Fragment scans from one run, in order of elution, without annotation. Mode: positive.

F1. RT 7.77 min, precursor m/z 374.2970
Large [above 15% of base peak]: 121.0639 138.0911 342.2837. Small [below 15%]: 73.0079 93.0693 103.0527 110.0576 114.0670 122.0688 135.1160 139.0894 151.0713 151.1080 185.1024 190.1130 219.1649 219.2179 226.0392 244.0174 248.2547 254.7442 255.2528 266.2504 276.2049 280.2652 309.1856 316.2765 317.2578 338.1931 339.2554 343.1967 343.2889 357.3023 359.0161 370.1356 372.1602.

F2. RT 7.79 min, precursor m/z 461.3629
Large [above 15% of base peak]: 155.0258 157.0222 279.1920 392.3044 414.2147. Small [below 15%]: 156.0261 204.0217 280.2018 301.0810 346.2744 347.1939 458.3884.

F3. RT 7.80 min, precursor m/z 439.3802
Large [above 15% of base peak]: 292.2642 293.2673 320.2570 324.2901 352.2855 353.2872 407.3640. Small [below 15%]: 95.0904 123.0818 124.1196 137.0933 155.0251 157.0289 172.0495 179.1507 184.1685 185.0862 189.1606 197.0613 200.0504 210.1927 236.2009 248.1739 251.2183 256.2880 294.2683 321.2627 325.2988 338.2414 354.2792 375.1969 378.2222 379.2559 380.2164 408.3653 437.2260.

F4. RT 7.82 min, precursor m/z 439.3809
Large [above 15% of base peak]: 292.2626 293.2664 320.2554 324.2900 325.2940 352.2840 353.2834 407.3597. Small [below 15%]: 84.0879 124.0752 147.1176 153.0302 155.0310 164.1166 167.9610 172.0450 174.0538 179.1107 180.1484 184.1616 185.0765 198.0898 200.0763 217.0629 224.2077 265.1382 269.1677 297.2527 304.2596 338.2473 338.3146 341.1884 354.2872 380.2187 423.3532 437.4123.

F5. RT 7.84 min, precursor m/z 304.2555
Large [above 15% of base peak]: 91.0506 93.0710 105.0684 106.0730 117.0670 121.0345 121.8725 123.1152 133.1408 135.1135 141.0898 143.0803 145.0991 150.1020 152.9932 155.0850 156.1059 161.1401 161.9260 177.1317 179.0974 181.1210 186.1414 187.1458 201.1267 201.1634 202.0745 211.2066 215.1472 219.1329 221.1464 244.0739 253.2127 257.1010 262.1842 302.2203.

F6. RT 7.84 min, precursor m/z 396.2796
Large [above 15% of base peak]: 100.1080 109.0662 122.1055 127.9606 141.0330 159.1018 160.1353 162.0856 163.9917 166.0242 191.1301 195.9787 196.1291 250.1861 261.1732 262.1793 263.1789 264.1807 269.1166 276.1956 279.2272 317.1760 318.2625 335.1865 335.3011 352.2682 362.2031 366.3027 370.8145 375.3008 380.7844 381.2039 389.1413 392.6593 393.3232 393.3577.

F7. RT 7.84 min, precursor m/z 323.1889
Large [above 15% of base peak]: 294.2797. Small [below 15%]: 65.0314 107.0448 109.1050 114.9640 122.1011 123.1127 133.1064 140.1127 156.1403 165.1637 170.1561 184.1687 184.9051 188.1290 198.1804 203.1681 207.1696 210.1884 212.0927 212.1965 215.1676 219.1889 226.2073 241.1288 250.1310 250.7484 253.0797 276.2188 279.1773 282.1382 287.1953 293.1320 301.1396 320.3039 321.1737.

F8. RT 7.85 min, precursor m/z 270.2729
Large [above 15% of base peak]: 134.1118 137.8344 156.0984 169.1082 174.9767 200.1992 201.2036 223.1642 225.0264 225.1399 226.1834 245.2663 253.1937 268.2641.

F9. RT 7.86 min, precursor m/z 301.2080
Large [above 15% of base peak]: 107.0898 109.1012 113.0637 121.1085 123.1145 135.1111 149.0986 149.1326 161.1348 163.1080 167.1077 168.0998 171.1152 186.1292 188.1503 189.1700 190.0936 191.1381 193.1297 203.1482 209.1516 211.0643 214.0153 215.1465 216.1871 223.1577 233.1502 239.2434 247.1790 257.1877 263.2481 277.2079 283.1614 285.2175 298.3468 299.2566.

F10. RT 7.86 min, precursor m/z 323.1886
Large [above 15% of base peak]: 294.2787 323.1931. Small [below 15%]: 119.0802 121.1047 123.1123 123.9685 133.1049 140.1123 142.1268 143.1418 149.1350 151.1128 161.1338 165.1748 167.0538 175.0737 179.0409 184.1676 189.1672 196.1704 198.1939 211.1395 213.8465 224.2055 238.2163 242.1894 252.2659 254.1408 275.2001 276.1121 282.1709 287.1913 295.1897 300.6968 307.2587 318.2119.

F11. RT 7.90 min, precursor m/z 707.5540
Large [above 15% of base peak]: 348.2853 382.2704 383.2733. Small [below 15%]: 349.2872 350.2907 384.2755.

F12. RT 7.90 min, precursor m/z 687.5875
Large [above 15% of base peak]: 348.2857 349.2904 362.3015 363.3044. Small [below 15%]: 115.0532 165.0735 173.0935 242.1117 243.1162 244.1103 247.1298 252.1393 294.2805 296.2744 307.1678 319.1592 326.3109 328.2641 347.1306 348.2179 361.2592 361.2856 361.3613 362.2207 364.3035 365.2727 374.3004 376.2580 382.2800 424.2079 435.2778 445.2861 471.2768 517.2302 583.5094 601.4585.

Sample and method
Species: Cyanobacteria
Acquired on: maXis
Study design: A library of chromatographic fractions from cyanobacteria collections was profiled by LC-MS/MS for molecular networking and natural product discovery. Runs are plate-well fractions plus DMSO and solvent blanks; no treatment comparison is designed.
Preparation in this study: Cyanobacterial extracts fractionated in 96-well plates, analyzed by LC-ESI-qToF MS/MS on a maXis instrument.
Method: LC-ESI-qToF MS/MS, maXis
Study: Cyanobacteria
